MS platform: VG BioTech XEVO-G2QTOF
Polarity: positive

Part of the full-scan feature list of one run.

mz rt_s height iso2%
241.180 663 3.1e2 -
335.206 663 2.9e2 -
100.079 663 3.2e2 -
315.254 663 5.5e2 -
268.082 663 3.9e2 -
611.325 663 3.3e2 -
109.522 663 3.6e2 -
635.413 663 3.1e2 -
482.403 663 3.0e2 -
255.232 663 4.4e2 -
459.317 663 3.8e2 -
333.300 663 3.5e2 -
251.188 663 2.9e2 -
235.182 663 4.6e2 -
349.179 663 2.8e2 -
315.250 663 4.6e2 -
153.139 663 4.2e2 -
271.277 663 4.0e2 -
377.326 663 3.0e2 -
333.296 664 3.2e2 -
459.300 664 3.0e2 -
611.314 664 3.9e2 -
271.286 664 5.4e2 -
268.087 664 3.2e2 -
128.106 664 7.1e2 -
371.258 664 2.8e2 -
240.159 664 6.0e2 -
279.229 664 3.9e2 -
295.228 664 3.8e2 -
104.107 664 4.8e2 -
130.158 664 4.7e2 -
282.252 664 3.9e2 -
100.075 664 3.6e2 -
112.017 664 3.4e2 -
279.094 664 3.3e2 -
170.097 664 4.7e2 -
279.234 664 4.6e2 -
198.151 665 3.0e2 -
149.022 665 7.5e2 -
235.179 665 4.6e2 -
284.271 665 3.2e2 -
611.324 665 3.3e2 -
268.087 665 3.3e2 -
245.113 665 3.0e2 -
391.283 665 2.9e2 -
153.130 666 2.8e2 -
257.267 666 4.6e2 -
659.219 666 4.3e2 -
170.094 666 3.3e2 -
297.243 666 4.2e2 -
254.154 666 3.6e2 -
136.021 666 3.4e2 -
142.097 666 3.8e2 -
207.158 666 3.4e2 -
240.154 666 3.5e2 -
377.230 667 4.5e2 -
283.286 667 5.6e2 -
143.128 667 3.2e2 -
611.314 667 3.0e2 -
659.207 667 3.0e2 -
659.241 667 2.9e2 -
371.107 667 3.9e2 -
251.183 667 2.9e2 -
279.235 667 5.6e2 -
354.410 667 3.3e2 -
459.324 667 2.9e2 -
297.240 667 3.6e2 -
268.083 667 3.0e2 -
338.344 667 7.1e2 -
100.076 667 3.2e2 -
270.275 667 4.6e2 -
279.096 667 3.2e2 -
240.159 668 6.9e2 -
200.165 668 4.0e2 -
236.141 668 3.0e2 -
283.225 668 2.9e2 -
254.155 668 5.7e2 -
235.179 668 5.0e2 -
295.226 668 3.2e2 -
207.159 668 3.9e2 -
254.151 668 3.4e2 -
279.235 668 2.8e2 -
226.183 668 4.6e2 -
130.159 668 5.0e2 -
395.366 668 3.3e2 -
283.257 669 4.0e2 -
336.318 669 4.8e2 -
336.333 669 3.7e2 -
267.263 669 3.1e2 -
104.107 669 5.0e2 -
153.134 669 5.7e2 -
158.119 669 5.6e2 -
187.128 669 4.2e2 -
149.021 669 3.5e2 -
295.229 669 3.5e2 -
283.262 669 7.0e2 -
279.230 669 3.8e2 -
235.183 669 5.4e2 -
142.098 669 3.2e2 -
254.155 670 4.6e2 -
